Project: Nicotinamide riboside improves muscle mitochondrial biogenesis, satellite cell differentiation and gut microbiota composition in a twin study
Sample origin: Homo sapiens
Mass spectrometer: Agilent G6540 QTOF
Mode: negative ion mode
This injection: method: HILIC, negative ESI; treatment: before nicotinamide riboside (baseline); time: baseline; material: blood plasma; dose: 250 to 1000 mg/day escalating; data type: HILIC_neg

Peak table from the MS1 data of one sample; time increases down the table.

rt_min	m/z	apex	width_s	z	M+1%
7.38	582.999	1.3e3	21	-	-
7.38	673.000	1.0e3	9	-	-
7.39	294.984	1.4e3	18	-	-
7.39	376.988	1.1e3	6	-	-
7.39	352.992	1.1e3	13	-	-
7.39	426.990	1.1e3	10	-	-
7.39	424.989	9.7e2	6	-	-
7.40	244.988	1.5e3	85	-	-
7.40	344.991	1.3e3	15	-	-
7.40	549.000	1.2e3	47	-	-
7.40	258.995	1.1e3	9	-	-
7.40	498.997	1.0e3	34	-	-
7.40	613.001	1.0e3	54	-	-
7.41	336.990	1.1e3	7	-	-
7.41	570.998	1.1e3	53	-	-
7.41	488.992	1.0e3	31	-	-
7.42	500.998	1.2e3	21	-	-
7.42	679.001	1.0e3	21	-	-
7.43	417.001	1.1e3	7	-	-
7.43	605.002	1.1e3	21	-	-
7.43	518.998	9.7e2	22	-	-
7.44	540.996	1.3e3	30	-	-
7.44	402.997	1.3e3	15	-	-
7.44	324.994	1.1e3	17	-	-
7.44	652.996	1.0e3	15	-	-
7.44	602.998	1.0e3	54	-	-
7.44	482.995	9.9e2	9	-	-
7.44	302.991	9.7e2	4	-	-
7.44	478.992	9.7e2	12	-	-
7.44	727.004	9.7e2	56	-	-
7.45	526.989	9.8e2	14	-	-
7.46	440.994	1.2e3	28	-	-
7.46	230.988	1.0e3	20	-	-
7.46	534.995	9.9e2	26	-	-
7.46	716.998	9.6e2	24	-	-
7.46	573.001	9.6e2	4	-	-
7.47	608.992	1.0e3	12	-	-
7.47	412.991	9.7e2	24	-	-
7.47	661.002	9.7e2	18	-	-
7.48	436.995	1.2e3	37	-	-
7.48	284.994	9.8e2	6	-	-
7.49	422.998	1.3e3	13	-	-
7.49	502.998	1.2e3	12	-	-
7.49	533.004	1.0e3	2	-	-
7.49	394.992	9.8e2	17	-	-
7.49	259.000	9.6e2	35	-	-
7.50	382.996	1.1e3	39	-	-
7.50	466.998	1.1e3	12	-	-
7.50	552.995	1.0e3	50	-	-
7.50	460.997	1.0e3	22	-	-
7.50	668.997	1.0e3	4	-	-
7.50	592.999	9.8e2	20	-	-
7.51	454.997	1.1e3	17	-	-
7.52	307.001	1.3e3	3	-	-
7.52	444.992	1.1e3	38	-	-
7.52	426.988	1.1e3	6	-	-
7.52	398.989	1.1e3	7	-	-
7.53	400.992	1.1e3	19	-	-
7.53	504.997	1.1e3	10	-	-
7.53	360.990	1.1e3	4	-	-
7.54	444.996	1.1e3	10	-	-
7.55	246.960	1.1e3	6	-	-
7.59	160.842	9.8e2	5	-	-
7.60	314.992	1.3e3	34	-	-
7.60	340.997	1.2e3	18	-	-
7.60	352.990	1.2e3	13	-	-
7.61	378.997	1.1e3	7	-	-
7.62	514.998	1.2e3	11	-	-
7.62	322.995	1.1e3	12	-	-
7.64	374.991	1.4e3	37	-	-
7.65	696.998	1.3e3	8	-	-
7.65	450.993	1.2e3	26	-	-
7.65	370.994	1.2e3	17	-	-
7.65	667.000	9.8e2	26	-	-
7.65	448.998	9.8e2	10	-	-
7.66	719.000	1.1e3	20	-	-
7.66	702.996	1.1e3	20	-	-
7.66	528.997	9.8e2	21	-	-
7.67	484.993	1.2e3	30	-	-
7.67	490.991	1.1e3	19	-	-
7.67	504.991	1.1e3	7	-	-
7.67	372.994	9.8e2	10	-	-
7.67	402.993	9.7e2	8	-	-
7.68	336.991	1.4e3	16	-	-
7.68	732.998	1.1e3	17	-	-
7.68	389.000	1.0e3	6	-	-
7.68	284.998	9.8e2	8	-	-
7.69	490.995	1.1e3	39	-	-
7.69	438.996	1.1e3	34	-	-
7.69	482.991	1.1e3	7	-	-
7.69	364.990	9.6e2	8	-	-
7.70	358.994	1.5e3	26	-	-
7.70	701.004	1.3e3	9	-	-
7.70	562.995	9.9e2	17	-	-
7.71	344.994	1.0e3	7	-	-
7.71	610.999	1.0e3	29	-	-
7.71	480.992	9.6e2	29	-	-
7.72	472.998	1.3e3	24	-	-
7.73	432.995	1.3e3	37	-	-
7.73	536.998	1.1e3	12	-	-
7.73	332.995	1.0e3	7	-	-
7.74	324.992	1.2e3	21	-	-
7.74	688.999	1.0e3	10	-	-
7.75	452.996	1.2e3	46	-	-
7.75	582.999	1.1e3	9	-	-
7.76	566.996	1.1e3	17	-	-
7.76	430.992	1.1e3	16	-	-
7.76	496.998	9.8e2	27	-	-
7.77	318.989	1.2e3	12	-	-
7.77	504.998	1.0e3	7	-	-
7.78	403.000	1.1e3	8	-	-
7.78	524.993	1.0e3	57	-	-
7.79	456.993	1.2e3	43	-	-
7.80	534.990	1.1e3	12	-	-
7.80	514.996	1.1e3	31	-	-
7.80	256.987	1.0e3	17	-	-
7.81	308.997	1.4e3	45	-	-
7.81	614.996	1.0e3	26	-	-
7.82	350.993	1.4e3	15	-	-
7.82	368.992	1.2e3	24	-	-
7.82	294.987	1.2e3	9	-	-
7.82	576.996	9.7e2	29	-	-
7.82	530.999	9.7e2	28	-	-
7.84	440.996	1.3e3	32	-	-
7.84	338.997	1.0e3	13	-	-
7.84	532.994	9.9e2	24	-	-
7.84	643.002	9.6e2	21	-	-
7.85	460.989	1.2e3	4	-	-
7.85	262.994	1.1e3	18	-	-
7.85	379.000	1.0e3	9	-	-
7.85	625.002	1.0e3	4	-	-
7.85	228.990	1.0e3	6	-	-
7.86	588.997	1.3e3	16	-	-
7.86	529.000	9.9e2	9	-	-
7.87	500.997	1.0e3	10	-	-
7.88	502.996	1.2e3	24	-	-
7.88	226.991	1.2e3	24	-	-
7.88	180.989	1.1e3	15	-	-
7.88	314.987	1.1e3	5	-	-
7.88	617.001	1.0e3	10	-	-
7.89	584.996	1.1e3	30	-	-
7.89	430.996	1.0e3	4	-	-
7.89	516.993	1.0e3	17	-	-
7.93	336.860	1.5e3	4	-	-
7.93	314.871	1.1e3	2	-	-
7.93	346.996	9.6e2	21	-	-
7.94	342.989	1.0e3	20	-	-
7.94	546.995	1.0e3	28	-	-
7.94	464.994	1.0e3	6	-	-
7.95	450.993	1.2e3	9	-	-
7.95	482.994	1.1e3	13	-	-
7.95	388.990	1.1e3	8	-	-
7.95	318.990	1.1e3	18	-	-
7.96	458.993	1.2e3	39	-	-
7.96	402.993	1.1e3	28	-	-
7.96	278.993	1.0e3	9	-	-
7.97	454.996	1.1e3	31	-	-
7.98	586.999	1.1e3	28	-	-
7.98	562.995	1.0e3	10	-	-
7.98	412.991	1.0e3	7	-	-
7.99	376.987	1.1e3	17	-	-
7.99	502.990	1.0e3	11	-	-
7.99	334.993	1.0e3	17	-	-
8.00	580.995	1.0e3	19	-	-
8.00	573.001	1.0e3	7	-	-
8.01	400.993	1.3e3	7	-	-
8.02	356.997	1.5e3	10	-	-
8.02	408.994	1.3e3	18	-	-
8.02	418.993	1.3e3	45	-	-
8.02	294.987	1.2e3	10	-	-
8.02	284.996	1.1e3	7	-	-
8.02	230.988	1.1e3	39	-	-
8.02	536.993	1.1e3	6	-	-
8.02	566.996	1.0e3	7	-	-
8.03	268.987	1.3e3	28	-	-
8.03	466.997	1.1e3	24	-	-
8.03	386.993	1.0e3	15	-	-
8.03	416.995	1.0e3	25	-	-
8.03	749.002	1.0e3	17	-	-
8.03	340.993	9.9e2	23	-	-
8.03	302.990	9.9e2	16	-	-
8.03	537.001	9.7e2	12	-	-
8.03	640.996	9.6e2	31	-	-
8.04	452.994	1.2e3	12	-	-
8.04	392.990	9.7e2	28	-	-
8.05	394.992	1.1e3	40	-	-
8.05	358.995	1.0e3	4	-	-
8.05	492.995	1.0e3	41	-	-
8.05	709.009	9.9e2	7	-	-
8.06	390.997	1.3e3	64	-	-
8.06	344.990	1.1e3	9	-	-
8.06	356.990	1.1e3	9	-	-
8.06	226.994	1.1e3	4	-	-
8.06	348.994	1.0e3	4	-	-
8.06	412.996	9.7e2	7	-	-
8.07	336.990	1.1e3	17	-	-
8.08	470.994	9.7e2	6	-	-
8.11	134.865	1.3e3	4	-	-
8.12	564.829	1.5e3	4	-	-
8.12	668.787	1.4e3	4	-	-
8.15	322.993	1.1e3	17	-	-
8.17	472.992	1.1e3	6	-	-
8.18	314.990	1.2e3	13	-	-
8.18	527.001	9.9e2	6	-	-
8.19	422.998	1.1e3	21	-	-
8.19	294.988	1.0e3	13	-	-
8.19	563.001	9.8e2	13	-	-
8.20	587.004	9.7e2	9	-	-
8.21	160.843	1.2e3	9	-	-
8.24	406.995	1.1e3	46	-	-
8.25	228.992	1.0e3	24	-	-
8.26	440.996	1.2e3	12	-	-
8.27	392.994	1.1e3	6	-	-
8.28	162.839	1.1e3	42	-	-
8.29	456.999	1.2e3	13	-	-
8.30	318.987	1.1e3	8	-	-
8.31	388.998	9.9e2	7	-	-
8.32	314.991	1.1e3	6	-	-
8.32	418.986	9.7e2	8	-	-
8.32	344.990	9.6e2	9	-	-
8.33	306.994	1.0e3	15	-	-
8.34	346.994	1.0e3	8	-	-
8.35	486.997	1.0e3	23	-	-
8.37	516.998	9.9e2	12	-	-
8.38	354.986	1.0e3	6	-	-
8.39	338.995	1.2e3	29	-	-
8.39	350.991	1.1e3	13	-	-
8.39	388.995	1.0e3	28	-	-
8.40	552.998	1.0e3	36	-	-
8.41	368.990	1.1e3	6	-	-
8.43	324.993	1.2e3	18	-	-
8.43	438.993	1.1e3	42	-	-
8.43	294.984	1.1e3	15	-	-
8.43	342.988	9.8e2	8	-	-
8.44	306.998	1.2e3	5	-	-
8.44	414.997	9.7e2	12	-	-
8.46	296.999	1.2e3	10	-	-
8.46	508.997	9.7e2	24	-	-
8.47	580.997	1.1e3	17	-	-
8.47	442.992	9.7e2	4	-	-
8.48	336.992	1.0e3	9	-	-
8.49	432.995	1.3e3	53	-	-
8.49	356.992	1.3e3	7	-	-
8.50	583.001	1.0e3	13	-	-
8.50	466.996	1.0e3	3	-	-
8.51	478.998	1.0e3	28	-	-
8.52	435.001	1.0e3	7	-	-
8.54	681.003	1.0e3	26	-	-
8.54	274.992	9.9e2	16	-	-
8.54	504.998	9.8e2	56	-	-
8.55	570.996	9.8e2	22	-	-
8.57	406.998	9.9e2	5	-	-
8.57	586.998	9.7e2	24	-	-
8.58	338.992	1.5e3	13	-	-
8.58	350.992	1.3e3	26	-	-
8.58	438.998	1.0e3	7	-	-
8.58	373.000	1.0e3	4	-	-
8.58	466.995	9.7e2	7	-	-
8.60	636.997	9.8e2	20	-	-
8.60	532.996	9.7e2	21	-	-
8.61	340.994	1.2e3	11	-	-
8.61	406.990	1.1e3	6	-	-
8.62	400.993	1.2e3	25	-	-
8.62	294.988	1.2e3	12	-	-
8.62	548.998	1.0e3	16	-	-
8.62	646.999	9.8e2	26	-	-
8.63	326.991	1.6e3	41	-	-
8.63	374.992	1.2e3	9	-	-
8.64	324.994	1.2e3	7	-	-
8.64	520.995	9.9e2	12	-	-
8.65	376.989	1.4e3	17	-	-
8.65	341.001	1.1e3	7	-	-
8.65	450.995	1.1e3	56	-	-
8.66	226.993	1.2e3	32	-	-
8.66	368.992	1.1e3	29	-	-
8.69	408.990	1.3e3	8	-	-
8.70	314.991	1.5e3	18	-	-
8.70	394.986	1.1e3	5	-	-
8.71	244.986	1.1e3	6	-	-
8.72	468.995	1.1e3	28	-	-
8.72	390.999	1.1e3	13	-	-
8.73	440.994	1.2e3	22	-	-
8.73	256.989	1.0e3	31	-	-
8.74	244.990	1.4e3	18	-	-
8.74	424.993	1.0e3	26	-	-
8.75	228.992	1.1e3	32	-	-
8.75	663.000	9.6e2	15	-	-
8.76	366.999	9.6e2	10	-	-
8.77	406.997	1.1e3	9	-	-
8.77	382.995	1.0e3	10	-	-
8.79	597.004	1.1e3	12	-	-
8.79	480.992	1.0e3	9	-	-
8.79	342.990	1.0e3	17	-	-
8.79	548.999	1.0e3	63	-	-
8.80	259.000	1.1e3	31	-	-
8.80	448.991	1.0e3	5	-	-
8.80	554.997	1.0e3	39	-	-
8.81	318.988	1.6e3	30	-	-
8.81	244.987	1.3e3	39	-	-
8.81	294.990	1.1e3	10	-	-
8.82	322.996	1.1e3	15	-	-
8.83	614.993	9.7e2	5	-	-
8.84	306.997	1.0e3	10	-	-
8.85	546.998	1.0e3	45	-	-
8.86	452.996	1.1e3	56	-	-
8.86	712.999	9.9e2	15	-	-
8.87	440.998	1.2e3	12	-	-
8.87	294.983	1.0e3	6	-	-
8.87	723.004	9.9e2	21	-	-
8.88	470.995	1.2e3	17	-	-
8.88	426.990	1.1e3	15	-	-
8.88	513.000	1.0e3	11	-	-
8.89	378.995	1.3e3	15	-	-
8.90	226.994	1.0e3	7	-	-
8.90	456.994	1.0e3	31	-	-
8.91	498.998	1.1e3	82	-	-
8.92	633.000	1.1e3	23	-	-
8.93	256.986	1.1e3	17	-	-
8.93	384.993	9.7e2	42	-	-
8.94	394.993	1.1e3	15	-	-
8.94	376.988	1.1e3	10	-	-
8.94	346.993	1.1e3	16	-	-
8.95	454.996	9.6e2	41	-	-
8.96	418.988	9.7e2	13	-	-
8.97	326.994	1.5e3	8	-	-
8.97	356.996	1.5e3	21	-	-
8.97	324.992	1.1e3	20	-	-
8.97	350.990	1.1e3	4	-	-
8.97	464.998	1.1e3	31	-	-
8.97	448.997	1.1e3	13	-	-
8.97	500.996	1.0e3	12	-	-
8.97	647.000	9.7e2	7	-	-
9.00	312.992	9.7e2	15	-	-
9.00	334.994	9.6e2	6	-	-
9.01	597.002	1.1e3	5	-	-
9.01	284.996	1.0e3	28	-	-
9.02	550.995	1.0e3	13	-	-
9.03	230.989	1.1e3	7	-	-
9.04	338.994	1.3e3	6	-	-
9.04	518.999	1.0e3	32	-	-
9.04	540.996	9.8e2	16	-	-
9.05	226.994	1.1e3	5	-	-
9.06	456.988	1.0e3	12	-	-
9.07	470.995	1.2e3	32	-	-
9.07	402.998	1.0e3	22	-	-
9.07	350.996	1.0e3	12	-	-
9.07	420.999	9.9e2	10	-	-
9.08	92.007	1.2e3	10	-	-
9.09	341.001	1.0e3	21	-	-
9.09	506.992	1.0e3	35	-	-
9.10	418.994	1.3e3	29	-	-
9.10	537.002	9.9e2	5	-	-
9.11	466.993	1.1e3	18	-	-
9.11	536.996	1.1e3	19	-	-
9.11	516.996	1.1e3	20	-	-
9.11	482.997	1.1e3	18	-	-
9.12	296.997	1.5e3	24	-	-
9.12	388.994	1.1e3	23	-	-
9.12	376.989	1.0e3	8	-	-
9.12	318.989	1.0e3	7	-	-
9.12	344.989	9.8e2	4	-	-
9.13	396.993	1.1e3	36	-	-
9.13	392.984	1.1e3	9	-	-
9.13	424.989	1.1e3	10	-	-
9.13	669.000	1.0e3	50	-	-
9.13	302.990	1.0e3	34	-	-
9.14	408.994	1.1e3	28	-	-
9.14	598.999	1.1e3	42	-	-
9.14	494.996	1.1e3	20	-	-
9.14	382.996	1.0e3	34	-	-
9.14	450.991	1.0e3	10	-	-
9.15	326.991	1.5e3	11	-	-
9.16	587.002	1.1e3	18	-	-
9.17	474.995	9.9e2	38	-	-
9.18	468.997	1.0e3	17	-	-
9.18	569.000	9.9e2	12	-	-
9.19	338.996	1.1e3	17	-	-
9.19	452.998	1.1e3	12	-	-
9.19	438.990	1.1e3	9	-	-
9.19	441.000	1.0e3	5	-	-
9.20	614.998	9.7e2	33	-	-
9.21	422.998	1.2e3	21	-	-
9.21	258.999	1.2e3	8	-	-
9.22	340.991	9.9e2	7	-	-
9.22	500.991	9.8e2	13	-	-
9.23	324.994	1.2e3	15	-	-
9.24	532.995	1.1e3	24	-	-
9.24	585.000	9.9e2	34	-	-
9.25	562.995	1.1e3	25	-	-
9.25	354.997	1.0e3	23	-	-
9.25	392.992	1.0e3	14	-	-
9.25	524.993	9.7e2	28	-	-
9.26	336.991	1.4e3	19	-	-
9.26	502.995	1.2e3	13	-	-
9.26	446.994	9.7e2	15	-	-
9.27	456.996	1.4e3	7	-	-
9.27	458.992	1.0e3	47	-	-
9.27	360.994	9.9e2	17	-	-
9.28	516.992	1.2e3	4	-	-
9.28	482.997	1.0e3	20	-	-
